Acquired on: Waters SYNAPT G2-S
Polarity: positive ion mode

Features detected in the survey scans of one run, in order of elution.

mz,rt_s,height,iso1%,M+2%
343.014,1374,7.2e2,-,-
567.326,1374,5.3e2,-,-
149.082,1374,4.9e2,-,-
307.201,1374,4.9e2,-,-
768.704,1374,3.9e2,-,-
137.096,1374,3.6e2,-,-
235.178,1374,3.0e2,-,-
457.273,1377,7.1e2,-,-
359.238,1377,5.7e2,-,-
552.632,1377,4.7e2,-,-
357.239,1377,4.6e2,-,-
400.983,1377,4.5e2,-,-
635.405,1377,4.3e2,-,-
441.320,1377,3.9e2,-,-
144.927,1377,3.8e2,-,-
429.294,1377,3.4e2,-,-
822.748,1382,7.2e2,-,-
717.362,1382,6.2e2,-,-
323.197,1382,5.7e2,-,-
224.127,1382,5.3e2,-,-
268.978,1382,5.3e2,-,-
319.114,1382,5.1e2,-,-
838.774,1382,5.0e2,-,-
309.185,1382,3.8e2,-,-
270.314,1382,3.6e2,-,-
335.165,1386,3.8e2,-,-
136.940,1390,6.3e2,-,-
343.012,1390,5.8e2,-,-
810.753,1390,5.6e2,-,-
427.387,1390,5.0e2,-,-
584.468,1390,4.1e2,-,-
134.070,1390,3.2e2,-,-
239.178,1390,3.1e2,-,-
731.127,1394,6.5e2,-,-
679.439,1394,4.8e2,-,-
237.079,1394,4.4e2,-,-
652.407,1394,3.8e2,-,-
367.153,1394,3.8e2,-,-
424.361,1394,3.7e2,-,-
415.279,1394,3.2e2,-,-
527.243,1399,6.3e2,-,-
541.254,1399,5.8e2,-,-
787.607,1399,5.6e2,-,-
207.184,1399,4.2e2,-,-
402.408,1399,4.1e2,-,-
457.299,1399,3.8e2,-,-
696.435,1399,3.6e2,-,-
632.111,1399,3.4e2,-,-
489.053,1402,5.4e2,-,-
805.413,1402,5.4e2,-,-
277.190,1402,4.0e2,-,-
224.060,1402,3.3e2,-,-
783.155,1406,6.1e2,-,-
611.351,1406,5.6e2,-,-
816.653,1406,5.2e2,-,-
222.169,1406,5.1e2,-,-
297.215,1406,4.3e2,-,-
504.104,1411,4.9e2,-,-
170.129,1411,4.7e2,-,-
552.630,1411,3.8e2,-,-
208.032,1411,3.5e2,-,-
485.353,1411,3.4e2,-,-
269.965,1411,2.6e2,-,-
838.223,1414,6.1e2,-,-
702.414,1414,4.7e2,-,-
540.442,1414,4.4e2,-,-
665.426,1414,4.2e2,-,-
320.716,1414,3.9e2,-,-
803.648,1414,3.3e2,-,-
137.107,1414,3.1e2,-,-
750.556,1414,3.1e2,-,-
164.107,1414,2.9e2,-,-
376.355,1419,5.2e2,-,-
693.452,1419,4.6e2,-,-
235.078,1419,3.2e2,-,-
483.216,1422,6.4e2,-,-
753.236,1422,4.9e2,-,-
685.431,1422,4.9e2,-,-
373.219,1422,4.7e2,-,-
381.250,1422,4.3e2,-,-
516.536,1422,3.4e2,-,-
664.445,1427,6.4e2,-,-
407.336,1427,5.1e2,-,-
250.189,1427,4.4e2,-,-
577.360,1427,4.3e2,-,-
523.298,1431,6.5e2,-,-
441.295,1431,4.4e2,-,-
358.066,1431,3.7e2,-,-
672.524,1431,3.2e2,-,-
546.397,1434,4.7e2,-,-
843.681,1434,4.0e2,-,-
838.778,1434,3.7e2,-,-
348.155,1434,3.6e2,-,-
239.175,1434,3.3e2,-,-
129.103,1434,3.3e2,-,-
686.552,1434,2.6e2,-,-
355.217,1439,5.3e2,-,-
815.649,1439,4.9e2,-,-
122.981,1439,4.5e2,-,-
299.160,1439,4.3e2,-,-
655.377,1439,4.2e2,-,-
808.733,1443,6.1e2,-,-
749.516,1443,3.8e2,-,-
267.995,1443,3.7e2,-,-
223.063,1443,3.7e2,-,-
352.101,1443,3.6e2,-,-
318.280,1443,3.5e2,-,-
165.139,1443,2.7e2,-,-
328.208,1447,5.9e2,-,-
797.739,1447,5.3e2,-,-
335.108,1447,2.8e2,-,-
405.222,1451,5.8e2,-,-
605.394,1451,4.1e2,-,-
790.586,1451,3.2e2,-,-
702.408,1456,5.4e2,-,-
313.320,1456,5.1e2,-,-
240.987,1456,4.4e2,-,-
103.956,1456,4.4e2,-,-
298.346,1456,4.2e2,-,-
709.448,1456,3.4e2,-,-
335.167,1456,3.0e2,-,-
153.091,1459,4.7e2,-,-
561.375,1459,4.5e2,-,-
614.479,1459,3.5e2,-,-
324.229,1459,3.4e2,-,-
784.485,1459,2.8e2,-,-
365.134,1463,5.6e2,-,-
611.357,1463,3.9e2,-,-
310.220,1463,3.6e2,-,-
754.239,1468,4.0e2,-,-
822.730,1468,3.7e2,-,-
832.683,1468,3.4e2,-,-
429.316,1468,3.4e2,-,-
542.261,1468,3.0e2,-,-
319.134,1468,3.0e2,-,-
605.402,1471,4.4e2,-,-
782.726,1471,3.5e2,-,-
389.395,1471,2.7e2,-,-
209.010,1476,4.9e2,-,-
184.181,1476,4.1e2,-,-
389.249,1484,3.1e2,-,-
